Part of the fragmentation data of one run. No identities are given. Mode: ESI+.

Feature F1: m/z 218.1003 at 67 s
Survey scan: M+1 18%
strong (>30%): 145.081
weak (<5%): 58.997 74.025 86.992 114.130 118.068 147.059

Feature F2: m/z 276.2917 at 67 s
strong (>30%): 276.289
medium (5-30%): 57.072 70.067 71.086 88.077 106.088 258.281
weak (<5%): 44.050 58.073 72.088 89.080 90.081 91.058 102.092 105.074 107.096 108.092 117.073

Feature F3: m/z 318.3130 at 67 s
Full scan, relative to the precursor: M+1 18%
strong (>30%): 256.272 318.310
medium (5-30%): 70.067 88.077 102.092 276.287 300.301
weak (<5%): 43.054 71.090 274.286

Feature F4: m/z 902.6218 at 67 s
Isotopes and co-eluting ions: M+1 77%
strong (>30%): 151.195 184.085 847.627 902.615
medium (5-30%): 192.210 195.843 214.763 253.094 257.710 259.787 260.717 263.294 265.783 267.764 276.922 312.023 313.263 319.778

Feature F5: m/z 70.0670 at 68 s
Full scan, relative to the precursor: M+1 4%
strong (>30%): 40.908 41.048 42.036 43.039 44.969 53.024 53.973 55.942 56.670 57.036 57.343 58.609 59.264 59.430 60.291 60.455 68.032 70.067

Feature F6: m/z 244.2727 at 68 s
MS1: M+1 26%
strong (>30%): 58.066 76.075 130.068
medium (5-30%): 43.055 44.050 57.068 66.894 71.086 102.997 107.086 117.058 132.021 134.881 144.074 178.171 199.076 201.056 219.830

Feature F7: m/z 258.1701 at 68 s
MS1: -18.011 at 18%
strong (>30%): 70.065 144.080
medium (5-30%): 105.068 113.005 149.136
weak (<5%): 52.894 57.073 58.070 71.088 91.062 112.058 156.057 157.084 167.086 168.988 214.835 223.992 228.152

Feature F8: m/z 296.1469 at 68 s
strong (>30%): 150.081
medium (5-30%): 49.986 59.048 69.037 70.067 85.116 87.049 97.989 144.092 149.029 155.808 164.093 192.194 199.235 199.904 206.923 213.069 214.053

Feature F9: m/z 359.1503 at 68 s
strong (>30%): 44.051 59.051 73.026 87.039 99.051 104.074 108.031 117.058 144.060 171.090 172.071 185.099 208.109 243.094 285.104 298.310 311.120 342.107

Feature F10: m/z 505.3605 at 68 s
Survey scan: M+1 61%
strong (>30%): 130.087
medium (5-30%): 47.923 68.903 117.990 125.051 248.771 281.988 327.660 342.666 362.758 376.278 387.016 426.507 437.149 500.428 501.598
weak (<5%): 323.936 324.875

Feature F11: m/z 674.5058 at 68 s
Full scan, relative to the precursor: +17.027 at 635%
strong (>30%): 184.083 674.504
medium (5-30%): 44.013 46.073 58.956 63.967 69.011 130.090 155.818 157.128 158.949 164.194 174.872 177.081 190.156 232.255 255.800 533.408

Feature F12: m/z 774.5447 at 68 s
strong (>30%): 184.079
medium (5-30%): 185.082
weak (<5%): 186.081 756.585

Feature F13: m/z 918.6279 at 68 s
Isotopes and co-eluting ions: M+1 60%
strong (>30%): 184.079 774.624 918.624
medium (5-30%): 183.839 185.147 188.198 190.036 209.791 229.785 250.274 288.954 294.330 297.294 300.138 532.931 536.913 756.589 825.649

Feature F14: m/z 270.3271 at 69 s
strong (>30%): 43.055 46.066 57.073 71.086 81.069 89.065 180.105 199.084 208.107 244.250
medium (5-30%): 41.040 67.055 80.054 103.042 105.034 107.124 109.104 112.060

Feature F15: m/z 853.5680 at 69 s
strong (>30%): 184.076 821.528 835.585
medium (5-30%): 128.134 160.938 161.081 162.995 185.080 209.808 354.847 361.160 410.122 481.111 499.376 531.995 591.380 637.446 836.609

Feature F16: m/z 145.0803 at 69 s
strong (>30%): 62.930
medium (5-30%): 40.936 41.041 42.056 44.055 45.933 50.979 68.053 74.085 91.055 97.095 103.961 107.044 110.084 111.987 118.065 128.056 131.971

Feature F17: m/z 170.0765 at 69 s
strong (>30%): 92.051 93.059 128.053 143.068 153.054 170.077
medium (5-30%): 42.035 47.009 69.014 77.038 81.032 82.056 85.057 89.044 98.064 115.050 116.052 124.044

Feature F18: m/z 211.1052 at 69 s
strong (>30%): 43.015 59.044 92.057 99.069 124.077 134.060 135.117 150.068 152.077 153.050 154.843 163.080 167.066 170.075 183.084 184.091 194.085
medium (5-30%): 145.847

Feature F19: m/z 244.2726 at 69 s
strong (>30%): 41.039 43.056 57.073 58.065 71.089 76.079 114.095 130.071 188.210 199.068 211.109 226.267
medium (5-30%): 69.064 102.082 116.054 131.913 139.046 141.067

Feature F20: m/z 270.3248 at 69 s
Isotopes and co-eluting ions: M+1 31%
strong (>30%): 41.039 46.065 57.072 89.060 93.070 103.076 121.100 123.062 130.908 133.048 134.060 148.836 157.074 170.007 207.135 208.103 210.908 244.274

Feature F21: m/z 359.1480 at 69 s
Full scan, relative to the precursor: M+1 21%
strong (>30%): 43.013 44.044 54.942 62.042 71.051 73.027 102.081 117.059 123.068 136.823 141.070 143.084 171.118 176.175 180.853 243.096 261.042 355.064

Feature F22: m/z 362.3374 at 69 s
strong (>30%): 300.299 362.338
medium (5-30%): 52.898 62.942 75.015 103.869 112.897 114.847 127.056 148.016 223.822 228.053 237.145 241.202 247.114 265.257 267.939 290.191

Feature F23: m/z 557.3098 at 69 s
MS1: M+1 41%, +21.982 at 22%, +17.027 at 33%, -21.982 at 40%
strong (>30%): 269.234 330.753 385.290
medium (5-30%): 43.054 98.988 107.101 113.047 117.072 125.159 129.062 133.138 134.029 137.101 155.065 159.088 162.898 196.192 201.174

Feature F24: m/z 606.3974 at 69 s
strong (>30%): 45.037 61.052 96.116 98.058 99.892 169.096 184.080 206.184 243.147 263.853 269.838 272.098 294.683 307.305 346.188 360.396 371.862 385.285

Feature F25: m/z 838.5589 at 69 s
strong (>30%): 184.078
medium (5-30%): 172.119 174.891 180.936 183.943 185.086 186.085 199.156 202.248 228.990 239.270 262.064 264.047 268.172 284.019 288.919 298.157 325.910

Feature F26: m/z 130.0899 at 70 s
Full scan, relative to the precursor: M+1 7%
strong (>30%): 70.067

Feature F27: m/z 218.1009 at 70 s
strong (>30%): 145.079
medium (5-30%): 70.066 118.068
weak (<5%): 91.055 147.060

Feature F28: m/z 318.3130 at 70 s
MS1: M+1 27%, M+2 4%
strong (>30%): 256.277 318.313
medium (5-30%): 88.076 102.094 300.304
weak (<5%): 57.071 70.066

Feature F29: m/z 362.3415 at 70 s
strong (>30%): 88.080 256.270 290.179 300.309 318.316
medium (5-30%): 57.024 70.067 88.889 92.037 93.877 98.038 102.080 111.002 114.050 146.117 147.085 149.181 153.198

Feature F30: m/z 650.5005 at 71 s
strong (>30%): 184.082
medium (5-30%): 86.098 105.074 266.254 275.295 325.715 435.125 546.051
weak (<5%): 184.897 185.084 185.212 187.115 191.821 194.185 195.209 200.238 202.170 286.250

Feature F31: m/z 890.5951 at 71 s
strong (>30%): 184.082
medium (5-30%): 83.887 134.972 329.921 354.000 391.150 391.970 394.093 396.278 460.068 650.545 663.510 787.698 820.852 833.629 860.592 872.597 878.194

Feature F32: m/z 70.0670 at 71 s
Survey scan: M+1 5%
strong (>30%): 42.036 70.066
medium (5-30%): 41.026 43.054 43.557 43.922 44.034 44.945 45.953 48.960 49.393 50.079 50.967 51.079 53.013 58.886 66.110 68.050

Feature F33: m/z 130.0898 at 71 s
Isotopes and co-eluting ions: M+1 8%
strong (>30%): 70.067

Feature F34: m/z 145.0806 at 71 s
strong (>30%): 62.930 70.066
medium (5-30%): 91.055 103.961 118.068
weak (<5%): 57.073 82.070 85.080 128.058 130.068 131.960

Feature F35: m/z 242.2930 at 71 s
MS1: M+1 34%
strong (>30%): 242.290
medium (5-30%): 41.046 43.054 46.064 57.072 71.084 86.101 91.054 92.053 93.046 93.874 99.983 105.058 109.081 115.040 135.050 138.134 213.094

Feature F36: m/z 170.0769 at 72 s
strong (>30%): 92.050 93.061 116.060 143.062 153.057
medium (5-30%): 44.054 49.021 65.041 71.071 79.054 80.994 82.034 115.058 124.111 125.021 128.052 152.809 154.043

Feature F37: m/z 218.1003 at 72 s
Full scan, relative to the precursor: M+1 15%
strong (>30%): 145.079
medium (5-30%): 118.065
weak (<5%): 128.052 147.065

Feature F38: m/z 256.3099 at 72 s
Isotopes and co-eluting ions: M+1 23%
strong (>30%): 45.035 89.060
medium (5-30%): 133.094 145.077 256.308
weak (<5%): 60.083 168.074

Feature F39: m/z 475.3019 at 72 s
strong (>30%): 261.026 355.080
medium (5-30%): 93.091 97.044 105.929 124.152 133.040 145.966 155.018 158.190 172.823 177.062 188.063 263.728 273.096 274.112 281.158 293.194

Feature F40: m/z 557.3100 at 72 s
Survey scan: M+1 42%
strong (>30%): 385.287
medium (5-30%): 125.989 131.086 133.094 135.123 143.072 145.103 149.144 149.914 155.007 173.033 187.149 189.167 247.063 293.237 311.251 368.334 557.310

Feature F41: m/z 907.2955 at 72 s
strong (>30%): 184.080 642.925 721.383 850.606 907.283
medium (5-30%): 185.065 215.969 225.165 236.935 240.960 251.770 257.065 273.882 275.916 285.914 289.215 295.854 296.299

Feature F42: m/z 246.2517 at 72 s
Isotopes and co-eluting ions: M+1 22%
strong (>30%): 57.073 70.067 88.077 106.090 228.235 246.251
medium (5-30%): 41.041 43.059 55.055 58.999 67.058 69.069 76.021 81.074 83.089 87.030 142.161 200.149

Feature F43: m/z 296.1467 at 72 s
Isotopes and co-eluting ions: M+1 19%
strong (>30%): 164.095
medium (5-30%): 87.047 149.024 150.080
weak (<5%): 59.051 101.064

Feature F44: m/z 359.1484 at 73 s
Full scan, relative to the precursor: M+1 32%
strong (>30%): 117.058 243.094
medium (5-30%): 59.051 71.048 72.083 73.029 85.066 99.048 116.054 164.097 172.101 183.177 200.085 214.104 269.118 271.105 285.109 359.146

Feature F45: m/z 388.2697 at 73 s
strong (>30%): 45.034 89.061 129.060 133.089
medium (5-30%): 71.087 87.046 101.061 111.046 177.117
weak (<5%): 55.059 57.069 74.061 109.103 131.077 147.073 151.101 221.153 283.181

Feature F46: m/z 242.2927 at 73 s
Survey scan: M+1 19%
strong (>30%): 46.067 242.295
medium (5-30%): 43.054 57.070 71.086 85.102 93.059
weak (<5%): 58.069 75.043 79.057 81.071 86.060 91.051 109.106 122.088 142.167 186.225 224.247

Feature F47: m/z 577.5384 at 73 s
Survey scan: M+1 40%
strong (>30%): 577.539
medium (5-30%): 81.075 85.106 87.903 95.090 109.107 117.088 121.102 125.139 137.137 174.152 221.235 239.251 242.291 248.020 265.275 332.202 367.269

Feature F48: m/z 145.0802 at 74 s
strong (>30%): 62.930
medium (5-30%): 72.046 82.054 85.078 91.060 103.960 117.063 118.065 128.053 131.963
weak (<5%): 44.050 67.049 81.045 90.049 100.027

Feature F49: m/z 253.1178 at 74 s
strong (>30%): 69.044 157.082 253.117
medium (5-30%): 43.020 57.071 59.052 81.046 90.059 91.056 103.057 117.061 118.065 121.054 145.081 197.069 208.097 209.070 236.092

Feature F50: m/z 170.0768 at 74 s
strong (>30%): 116.051 143.064 153.047 170.075
medium (5-30%): 44.050 89.043 92.051 93.059 128.055 142.060
weak (<5%): 43.019 65.041 66.046 68.052 72.084 91.059 97.065 107.050

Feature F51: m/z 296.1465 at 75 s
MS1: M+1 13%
strong (>30%): 164.099
medium (5-30%): 59.052 149.030 150.083

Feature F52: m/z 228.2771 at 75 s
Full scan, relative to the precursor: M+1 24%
strong (>30%): 57.064 67.058 81.071 83.087 95.088 123.118 228.274
medium (5-30%): 41.040 43.055 46.068 66.072 69.066 70.058 71.053 85.058 86.111 91.062 97.108

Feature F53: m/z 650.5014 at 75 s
strong (>30%): 184.076
medium (5-30%): 67.059 185.086
weak (<5%): 76.059 96.093 97.104 102.087 106.075 123.115 159.872 171.909 173.978 186.164 200.079 280.223 292.357 308.262 331.337

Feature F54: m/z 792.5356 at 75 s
strong (>30%): 184.080 651.567
weak (<5%): 649.549 650.563

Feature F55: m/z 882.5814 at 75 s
strong (>30%): 184.076 651.578 792.608
medium (5-30%): 162.030 169.927 200.853 221.756 232.110 262.049 264.930 286.992 290.352 293.837 308.099 313.286 317.990 529.832 650.592

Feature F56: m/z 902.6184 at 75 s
strong (>30%): 562.351 603.558 847.625 882.619
medium (5-30%): 124.883 140.075 158.054 163.116 170.811 171.067 184.084 184.204 185.038 202.026 203.134 204.941 215.963 279.278

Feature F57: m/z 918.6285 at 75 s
strong (>30%): 138.846 197.087 218.889 232.030 236.122 258.053 271.221 274.110 277.038 290.057 305.701 313.353 322.938 349.312 361.448 366.381 462.114 758.281

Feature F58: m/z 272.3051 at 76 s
strong (>30%): 43.055 57.071 71.087 75.026 109.106 272.305
medium (5-30%): 41.038 44.049 55.058 62.061 83.088 85.101 86.063 95.095 97.104 100.073 105.072 254.263

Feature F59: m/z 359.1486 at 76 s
strong (>30%): 73.030 117.057 243.101 285.110
medium (5-30%): 45.035 71.052 72.084 86.102 99.050 136.068 172.090 246.094 250.016 269.114 271.100 271.948 286.883 342.118

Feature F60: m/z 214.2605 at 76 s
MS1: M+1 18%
strong (>30%): 46.066 57.071 214.261
medium (5-30%): 41.041 43.055 62.894 66.996 69.048 71.085 72.083 81.071 84.046 99.950 105.959 112.044 120.039 122.098 140.975

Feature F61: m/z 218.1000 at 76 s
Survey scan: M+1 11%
strong (>30%): 145.083
medium (5-30%): 118.068 147.061 157.081
weak (<5%): 146.064

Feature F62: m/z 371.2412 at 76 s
strong (>30%): 57.070 71.087 101.060 111.046 129.057 145.083
medium (5-30%): 43.003 45.034 54.044 55.057 70.065 83.053 89.064 98.045 114.984 128.052 169.142 267.009

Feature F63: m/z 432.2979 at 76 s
strong (>30%): 89.060 133.091 184.078
medium (5-30%): 45.035 71.085 115.037 119.091 131.069 133.938 135.089 135.851 140.850 145.964 154.071 155.149 155.873 157.135 177.124

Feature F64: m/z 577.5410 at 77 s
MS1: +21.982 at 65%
strong (>30%): 577.539
medium (5-30%): 67.057 71.086 83.089 95.087 97.104 109.103 111.122 121.104 239.257 265.262 429.846 558.093
weak (<5%): 120.864 121.934 123.126 133.086 135.110

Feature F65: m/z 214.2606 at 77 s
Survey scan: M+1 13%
strong (>30%): 43.054 46.065 57.070 214.263
medium (5-30%): 41.041 42.037 44.050 71.087 72.084 83.085 84.046 85.104 96.050 105.955
weak (<5%): 45.035 53.035 54.893 58.065

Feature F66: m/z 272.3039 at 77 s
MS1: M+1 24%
strong (>30%): 44.051 57.070 62.062 71.087 75.026 85.104 208.215 272.305
medium (5-30%): 41.039 43.057 45.032 61.079 67.058 83.088 87.048 104.073 109.103 121.102

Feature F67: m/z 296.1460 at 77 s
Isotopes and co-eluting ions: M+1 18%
strong (>30%): 164.099
medium (5-30%): 59.051 136.063 150.080
weak (<5%): 69.034 149.030

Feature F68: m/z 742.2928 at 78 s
strong (>30%): 184.078 601.543
medium (5-30%): 600.530 683.433
weak (<5%): 599.525

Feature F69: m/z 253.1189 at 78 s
strong (>30%): 69.045 81.047 157.082 253.119
medium (5-30%): 57.072 58.987 77.042 91.054 98.106 98.989 102.064 106.065 130.070 132.083 145.079 185.078 225.123 236.094

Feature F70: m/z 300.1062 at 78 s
strong (>30%): 45.035 89.063 136.064
medium (5-30%): 133.089 137.074
weak (<5%): 63.007 138.073 177.117

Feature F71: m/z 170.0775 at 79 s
strong (>30%): 93.060 116.053 143.063 153.048 170.075
medium (5-30%): 89.041 92.049 128.050
weak (<5%): 41.038 43.018 55.055 65.042 66.047 77.041 82.053 100.020 107.051 154.050

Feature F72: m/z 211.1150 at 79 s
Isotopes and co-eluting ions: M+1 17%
strong (>30%): 70.066 86.062 98.062 114.056
medium (5-30%): 58.068 59.050 68.049 134.062 152.076 184.095 194.077
weak (<5%): 57.072 61.014 72.083 81.074 83.052 94.065 133.105

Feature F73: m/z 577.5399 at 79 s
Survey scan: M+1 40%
strong (>30%): 577.542
medium (5-30%): 71.086 95.085 265.259
weak (<5%): 69.071 75.924 81.071 109.100 121.110 123.122 181.138 211.110 222.071 239.250 247.257 314.266 333.209 363.037

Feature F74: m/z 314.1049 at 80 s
strong (>30%): 97.032 136.069
medium (5-30%): 70.071 71.087 79.057 89.058 103.022 117.064 123.085 130.066 132.086 146.129 149.028 158.067 162.080 164.063 169.101 193.794

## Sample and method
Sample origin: Homo sapiens
Instrument: ABI Sciex 6600 TripleTOF
Genotype: YEATS8 knockdown
Material: breast cancer cells
Strain: MCF-7
This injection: sample source: MCF-7 cell; chromatography: Reversed phase; ACQUITY UPLC BEH Amide (100 x 2.1mm,1.7um)
Study: Untargeted metabolomic profile in control and YEATS4 knockdown MCF-7 cells
